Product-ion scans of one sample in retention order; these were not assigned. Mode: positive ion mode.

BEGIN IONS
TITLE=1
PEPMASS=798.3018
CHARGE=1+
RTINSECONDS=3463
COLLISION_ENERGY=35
275.0970 119
276.2206 49
307.1288 36
343.1664 129
344.2163 37
377.2720 38
436.2204 42
453.2340 187
454.3113 78
547.3130 37
548.2916 78
549.2753 32
558.3629 35
559.2806 32
576.3246 236
577.4056 155
623.2861 126
624.3939 104
633.3591 94
634.3792 75
651.3660 999
652.3116 742
669.1989 216
670.2355 130
737.5178 33
780.3870 814
781.4617 897
END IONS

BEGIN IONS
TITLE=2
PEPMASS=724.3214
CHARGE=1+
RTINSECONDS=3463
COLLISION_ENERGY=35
264.9236 73
308.3470 59
340.3563 70
372.8422 61
380.8861 58
389.4510 158
397.9716 57
415.1828 297
416.4757 373
417.3052 999
429.4087 47
492.2936 63
521.4727 51
523.2922 55
530.5375 90
546.7581 50
576.6929 123
593.4382 79
594.3953 257
595.2693 266
604.5109 79
605.3898 55
632.1758 112
648.3832 90
649.4186 173
659.5212 92
675.4494 58
677.4770 50
679.3611 739
680.5339 459
688.4484 162
705.5283 501
706.4076 454
707.3757 57
709.4585 57
711.9391 47
END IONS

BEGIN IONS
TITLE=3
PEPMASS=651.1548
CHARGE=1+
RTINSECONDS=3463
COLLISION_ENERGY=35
271.0907 999
433.1062 70
453.3217 69
473.3901 39
475.1763 35
519.1686 712
521.3566 91
548.2415 37
565.1617 50
575.5937 51
576.4108 121
623.3112 80
632.3541 115
633.3613 140
END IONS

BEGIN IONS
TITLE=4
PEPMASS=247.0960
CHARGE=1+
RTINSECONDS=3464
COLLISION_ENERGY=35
174.9922 313
229.0645 999
END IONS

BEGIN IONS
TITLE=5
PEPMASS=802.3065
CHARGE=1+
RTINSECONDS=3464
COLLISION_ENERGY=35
274.9723 34
276.2415 43
343.3311 36
344.2690 40
439.1422 31
455.3330 63
456.3156 93
457.1588 38
550.2498 31
551.2778 49
578.3989 49
579.3492 148
580.3843 69
624.4919 32
625.4628 40
626.3947 95
627.3671 47
636.2659 95
637.4332 69
652.3811 89
653.3920 240
654.3716 841
655.3862 315
671.3827 56
672.2930 187
673.3841 76
708.4791 54
783.3980 999
784.3770 436
END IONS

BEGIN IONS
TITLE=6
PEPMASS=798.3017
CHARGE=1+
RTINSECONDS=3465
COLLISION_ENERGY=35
275.1951 130
276.2666 36
343.1426 97
377.0959 40
436.2957 33
453.2256 177
454.2460 72
547.2704 47
548.3351 81
558.2668 35
576.2775 228
577.2859 111
582.3763 34
623.3223 130
624.4048 88
633.3540 122
634.4102 67
651.3527 999
652.3560 625
669.1939 227
670.2736 120
780.3856 859
781.4493 671
END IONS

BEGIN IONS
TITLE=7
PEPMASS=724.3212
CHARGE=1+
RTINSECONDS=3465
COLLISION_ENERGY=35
308.1196 74
322.0090 64
370.2632 66
389.4744 44
399.3479 44
400.3168 63
415.3248 248
416.3908 108
417.3779 999
421.4362 45
450.3801 112
467.1268 44
476.3568 62
484.6738 57
526.3940 69
530.3599 79
576.2350 50
577.4631 300
588.4777 54
594.5602 195
595.3176 136
596.5863 56
613.4237 96
648.5201 105
649.3161 66
657.7418 69
667.5294 48
679.4581 379
680.4639 704
681.7621 60
687.1863 88
690.4238 45
693.2613 46
705.3820 264
706.3873 476
707.6411 98
END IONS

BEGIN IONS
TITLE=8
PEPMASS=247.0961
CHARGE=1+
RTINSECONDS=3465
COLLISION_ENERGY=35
174.9876 311
229.0842 999
END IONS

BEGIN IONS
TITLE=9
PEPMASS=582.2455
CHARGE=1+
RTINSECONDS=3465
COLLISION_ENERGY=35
274.2103 67
275.2209 80
307.2377 41
308.0531 38
309.2383 73
340.3542 35
391.3435 207
392.3936 57
404.3444 34
409.2328 274
410.2623 77
417.3238 65
427.2446 592
428.3851 152
435.2715 771
436.2371 36
453.1750 384
489.3961 42
507.2334 213
508.1116 32
532.3964 149
533.3963 48
546.3576 32
563.6295 315
564.3691 999
565.3224 152
573.0583 32
END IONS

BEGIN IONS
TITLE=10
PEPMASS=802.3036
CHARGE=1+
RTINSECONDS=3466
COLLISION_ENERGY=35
275.2042 33
276.2123 45
343.2631 40
344.2379 49
455.2278 65
456.2513 113
457.3510 54
551.3737 44
577.3994 39
578.3321 92
579.3707 163
580.3943 48
625.3837 38
626.4454 89
627.4141 63
636.3354 71
637.4057 53
652.6774 104
653.4202 232
654.3907 925
655.3710 383
671.2637 69
672.3499 215
673.4541 105
739.5641 39
783.3808 999
784.3723 541
END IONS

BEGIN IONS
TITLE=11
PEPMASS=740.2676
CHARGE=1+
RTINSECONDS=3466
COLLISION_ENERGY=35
433.3265 40
575.3945 57
593.3117 759
611.2586 237
647.2208 31
665.3248 134
722.2491 999
END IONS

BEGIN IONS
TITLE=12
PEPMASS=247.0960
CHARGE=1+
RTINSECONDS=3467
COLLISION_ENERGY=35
174.9744 326
229.0341 999
END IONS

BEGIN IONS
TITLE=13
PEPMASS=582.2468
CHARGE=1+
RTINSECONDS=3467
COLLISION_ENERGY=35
179.1411 36
274.1528 163
275.2385 59
307.1401 34
309.2717 115
350.3552 30
391.3124 162
392.3638 57
409.1757 188
410.3066 65
417.3652 57
427.1785 319
428.2537 81
435.2672 765
453.1486 397
489.2310 40
507.4131 150
532.3638 89
533.3831 53
546.3914 38
550.3657 31
563.5444 204
564.3502 999
565.3165 95
END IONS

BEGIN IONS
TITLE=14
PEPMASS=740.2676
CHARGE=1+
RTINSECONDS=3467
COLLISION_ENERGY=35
433.2224 37
434.2397 95
559.2108 31
571.3077 45
572.3105 37
576.3372 56
577.2482 67
593.2815 204
594.3392 999
595.3087 759
611.5107 135
612.2699 347
613.3444 305
648.4199 61
665.5603 37
666.4418 204
667.4468 168
723.2791 967
724.3359 860
END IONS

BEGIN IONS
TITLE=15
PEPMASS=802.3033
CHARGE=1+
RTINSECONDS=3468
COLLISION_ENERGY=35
275.2526 41
276.2407 50
277.2889 37
343.1500 61
344.2827 38
345.3152 45
437.0605 44
455.2213 141
456.3719 120
457.2534 52
535.3569 31
549.2217 39
551.2604 31
577.4029 42
578.3325 38
579.2918 168
580.4141 79
585.2111 39
625.4033 57
626.3646 64
627.5062 32
635.3813 36
636.4796 85
637.4395 52
652.2808 76
653.5328 340
654.3762 691
655.3900 465
671.5163 43
672.2990 159
673.2875 42
708.2043 31
726.3638 60
739.4296 34
783.3192 999
784.4390 721
END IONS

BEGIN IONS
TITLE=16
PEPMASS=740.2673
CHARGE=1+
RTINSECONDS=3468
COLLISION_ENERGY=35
433.3302 70
575.2831 76
593.3795 827
610.7368 36
611.3577 250
647.4481 40
665.3437 151
722.2656 999
END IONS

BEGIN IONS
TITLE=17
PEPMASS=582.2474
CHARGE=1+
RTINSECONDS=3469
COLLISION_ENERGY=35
262.2621 33
274.1607 132
275.3333 70
307.2148 37
308.2359 49
309.3056 148
340.3279 38
350.2493 46
379.3179 31
391.3122 153
392.2902 44
404.2338 53
409.2398 152
417.2814 48
427.1893 275
428.3396 57
435.2782 999
436.2910 40
451.9738 34
453.2288 405
489.2037 38
507.3710 152
532.3626 100
533.3869 42
546.4489 50
550.3543 57
563.7221 340
564.4048 872
565.4559 103
END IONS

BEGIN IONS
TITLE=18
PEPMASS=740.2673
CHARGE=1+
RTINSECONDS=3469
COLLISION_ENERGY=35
433.1769 42
434.3267 57
571.2720 32
576.3403 71
577.3936 41
593.5381 194
594.4183 743
595.3251 405
611.4978 104
612.3218 368
613.3614 168
648.4545 42
665.7512 37
666.4411 140
667.3710 91
723.3016 999
724.2899 430
END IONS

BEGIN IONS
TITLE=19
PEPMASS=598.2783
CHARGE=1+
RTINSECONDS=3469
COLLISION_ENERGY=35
259.3034 96
274.1138 36
291.1952 476
308.1931 35
323.2321 117
341.2917 36
349.1564 36
366.1440 107
419.3705 86
420.4082 63
426.3708 49
433.4555 40
436.3907 51
437.3162 117
451.2455 999
469.3760 660
523.4617 159
548.3391 104
566.2257 238
579.4952 134
580.3448 670
END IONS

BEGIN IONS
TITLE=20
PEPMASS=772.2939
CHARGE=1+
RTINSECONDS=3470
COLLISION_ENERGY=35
307.9041 37
397.3046 36
429.0925 39
522.3498 31
589.3854 55
593.3732 215
607.4310 108
611.3554 80
625.4105 518
643.3442 430
697.4372 131
718.2849 87
722.3378 291
736.2651 150
740.3842 358
753.6586 150
754.3932 999
END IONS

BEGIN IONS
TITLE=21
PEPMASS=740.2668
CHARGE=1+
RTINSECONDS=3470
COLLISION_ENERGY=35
433.3748 74
570.2483 63
575.3057 63
593.3232 813
611.2798 380
647.2911 46
665.3688 174
722.3526 999
END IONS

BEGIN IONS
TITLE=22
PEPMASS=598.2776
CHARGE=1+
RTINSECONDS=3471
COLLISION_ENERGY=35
205.1405 35
259.1983 66
291.2183 464
308.2947 42
323.2166 56
341.3337 33
349.1888 34
366.1548 121
367.3496 34
388.2587 34
419.3083 67
420.3003 64
437.3275 95
450.2260 65
451.3124 999
469.2172 779
491.3711 33
523.3826 183
548.2968 138
562.3943 44
566.2415 193
579.5536 152
580.3393 530
581.5245 42
END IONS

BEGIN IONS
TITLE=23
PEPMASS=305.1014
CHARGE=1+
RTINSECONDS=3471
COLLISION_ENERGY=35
203.0016 999
END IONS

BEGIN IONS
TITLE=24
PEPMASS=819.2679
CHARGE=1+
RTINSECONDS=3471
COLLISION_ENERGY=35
271.1336 147
272.2322 34
282.9877 40
387.3182 31
389.3598 35
433.1584 72
455.4254 31
519.2973 148
530.2442 37
553.2681 82
571.1751 43
572.8090 39
632.2141 31
656.8101 46
657.5224 42
664.4570 55
665.3307 38
671.4962 169
673.2619 77
678.9912 51
689.7784 204
706.4354 35
733.1631 33
757.8026 89
763.3133 58
770.8333 31
775.6985 30
782.6411 99
785.5524 38
787.3414 60
795.5358 54
800.7391 999
801.4566 891
808.1755 36
END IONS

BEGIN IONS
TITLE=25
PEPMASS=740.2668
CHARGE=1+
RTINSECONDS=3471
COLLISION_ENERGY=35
433.2128 58
434.3644 94
509.2794 32
571.3019 90
576.3383 79
577.4145 48
593.5344 178
594.3950 822
595.4648 314
612.1774 736
613.3521 265
648.3301 73
666.2232 227
667.3398 100
705.3422 40
723.3517 999
724.4271 343
END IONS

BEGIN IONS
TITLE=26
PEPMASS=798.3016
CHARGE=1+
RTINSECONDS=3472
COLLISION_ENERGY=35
275.3133 89
343.2124 79
453.2449 152
547.2651 37
548.3885 41
558.4273 41
576.4135 242
623.3381 133
633.4014 98
651.3541 999
669.2151 189
705.4677 41
736.5315 33
780.4096 914
END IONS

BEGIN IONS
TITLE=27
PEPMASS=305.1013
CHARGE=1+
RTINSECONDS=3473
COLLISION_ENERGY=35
203.0019 999
END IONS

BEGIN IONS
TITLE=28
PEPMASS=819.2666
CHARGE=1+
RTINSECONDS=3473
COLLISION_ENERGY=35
271.2720 104
284.3263 34
350.9922 49
386.3623 46
433.1058 41
519.3907 211
521.4031 52
535.2881 45
544.7037 63
557.7737 51
571.1185 44
571.7805 38
580.2790 35
600.4782 38
611.5593 33
630.6744 43
644.3732 30
651.7064 34
661.7473 31
670.3763 34
671.5178 70
688.6951 46
696.4958 38
745.0505 32
757.1733 33
774.4489 36
782.4442 82
787.4158 67
800.6885 562
801.4697 999
END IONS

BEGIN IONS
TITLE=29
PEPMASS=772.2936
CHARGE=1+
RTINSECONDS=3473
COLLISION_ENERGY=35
447.2797 54
465.1465 71
593.3206 139
607.3666 166
611.2639 88
625.2382 399
643.3747 384
697.4932 139
718.1671 44
722.4268 296
736.2094 195
740.3437 317
754.3242 999
END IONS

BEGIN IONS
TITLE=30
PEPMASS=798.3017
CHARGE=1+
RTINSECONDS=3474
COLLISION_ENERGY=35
275.1461 74
343.2907 76
436.0908 40
453.2056 153
547.3193 30
548.3269 48
558.3974 41
576.3349 183
623.4003 122
633.3643 76
651.3676 926
668.4324 44
669.3576 182
705.4315 43
736.4683 37
780.3347 999
END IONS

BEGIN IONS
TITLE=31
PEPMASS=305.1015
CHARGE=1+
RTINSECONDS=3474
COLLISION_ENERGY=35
203.0071 999
END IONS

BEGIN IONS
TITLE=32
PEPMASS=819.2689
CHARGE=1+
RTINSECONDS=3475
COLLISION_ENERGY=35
271.1538 80
311.1548 36
375.4627 31
425.0698 41
454.2524 31
519.2413 418
523.3893 52
536.3499 33
544.2573 43
545.3261 34
605.0486 31
612.4297 62
613.4828 38
638.6423 35
639.5439 50
654.5591 50
658.1899 30
659.1695 86
671.2925 147
672.4419 33
689.4673 233
690.5659 45
704.1232 31
719.3140 56
729.0165 66
732.9250 33
746.2581 43
758.4925 42
775.5504 85
782.5446 165
783.6042 94
795.9088 75
800.4728 801
801.4769 999
803.8730 36
810.6827 31
END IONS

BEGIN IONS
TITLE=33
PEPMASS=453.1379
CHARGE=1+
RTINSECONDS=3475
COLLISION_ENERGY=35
149.0493 32
205.0564 64
223.1425 30
245.1691 43
283.2113 33
308.2149 53
309.3016 33
323.2878 76
333.2664 42
350.2029 61
371.4357 41
378.8914 320
379.7157 104
387.8034 210
388.6727 73
391.3740 32
405.4858 34
406.3565 39
407.2175 35
416.2526 40
417.4134 62
418.3073 174
420.4970 77
421.2843 41
434.3889 341
435.3254 999
436.3657 637
437.4219 88
444.6873 100
END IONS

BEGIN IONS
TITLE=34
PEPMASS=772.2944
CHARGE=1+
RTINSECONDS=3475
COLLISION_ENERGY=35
274.0852 43
293.2080 50
341.3446 54
415.1285 90
447.1509 60
540.1625 61
589.1285 88
593.3411 175
607.2287 113
611.4209 176
625.1710 413
642.7308 69
643.4163 396
697.3088 72
718.2184 75
722.2816 492
736.4086 344
740.3135 496
754.2011 999
END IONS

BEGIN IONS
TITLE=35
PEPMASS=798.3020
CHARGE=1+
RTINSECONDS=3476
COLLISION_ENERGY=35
275.2464 91
343.2272 63
377.1213 31
453.3226 132
547.2714 43
548.3884 47
576.2889 203
623.3169 109
633.3065 113
651.3148 954
668.5577 41
669.3885 145
705.3394 57
736.3914 33
762.3828 33
779.7786 101
780.4881 999
END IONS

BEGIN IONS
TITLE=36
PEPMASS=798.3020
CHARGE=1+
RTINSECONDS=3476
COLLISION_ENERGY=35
275.2443 52
276.2378 50
343.2007 65
344.2648 35
453.3104 49
454.2281 76
548.3265 41
549.4156 35
576.3307 34
577.3038 174
578.4174 65
624.3471 77
625.4453 33
634.3508 70
635.4252 42
651.5540 239
652.3535 634
653.3665 268
670.2629 175
671.2669 57
706.2850 65
781.3531 999
782.4058 394
END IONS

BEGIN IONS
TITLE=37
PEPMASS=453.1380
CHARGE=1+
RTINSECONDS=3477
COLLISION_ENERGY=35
205.1448 86
245.1612 37
275.1082 31
282.8491 84
289.1560 50
291.7441 31
307.2256 41
308.2829 64
321.3604 38
323.3633 104
350.3790 71
371.9277 102
372.7775 36
378.8879 170
379.7497 54
387.8004 96
393.1400 41
395.3115 36
406.4769 41
407.3272 39
414.9111 79
416.3701 40
417.1034 48
418.2966 115
420.3809 73
421.4591 45
424.4849 39
434.4550 286
435.3776 999
436.3281 369
436.9843 103
438.0359 31
443.2266 37
444.1458 90
END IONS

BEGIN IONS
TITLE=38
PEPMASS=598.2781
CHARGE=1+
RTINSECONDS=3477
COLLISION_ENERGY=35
259.2296 91
291.2987 370
292.2666 107
308.2929 33
323.1669 105
349.3120 33
366.1934 123
367.2266 101
419.2283 54
420.2985 129
426.2493 70
437.3093 98
438.3922 46
451.3199 999
452.4164 408
469.2459 911
470.3495 299
523.2924 171
524.3831 81
548.2965 153
549.3578 42
566.2747 196
567.2861 110
580.3552 367
581.3355 216
END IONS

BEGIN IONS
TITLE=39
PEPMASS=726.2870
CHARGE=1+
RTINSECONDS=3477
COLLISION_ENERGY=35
453.3341 101
550.4323 33
579.4012 78
708.3693 999
END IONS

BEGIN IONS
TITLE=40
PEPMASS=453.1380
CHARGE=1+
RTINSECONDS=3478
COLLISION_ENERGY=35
149.0919 58
205.1148 70
245.2197 63
246.1738 68
257.0959 31
283.2445 41
289.1031 84
307.1015 47
308.1655 44
313.2042 36
321.2085 32
323.3011 48
325.2509 30
333.1384 39
349.2231 38
350.3449 41
371.6708 69
378.8643 248
379.7301 149
388.2728 86
407.1320 37
414.9481 80
415.8774 51
417.2207 99
418.2681 123
420.3355 140
421.4538 52
423.1956 42
434.3630 329
435.3830 999
436.3343 469
437.2767 63
443.4605 47
444.3569 72
END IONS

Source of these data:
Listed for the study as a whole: Petroselinum crispum, blank sample
Acquired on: LTQ-FT (Thermo Fisher Scientific)
Sample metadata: tissue: root; treatment: cultivation shelf grown; organism: Petroselinum crispum; cultivar: Paramount
Study: LC-MS analysis of parsley
Repository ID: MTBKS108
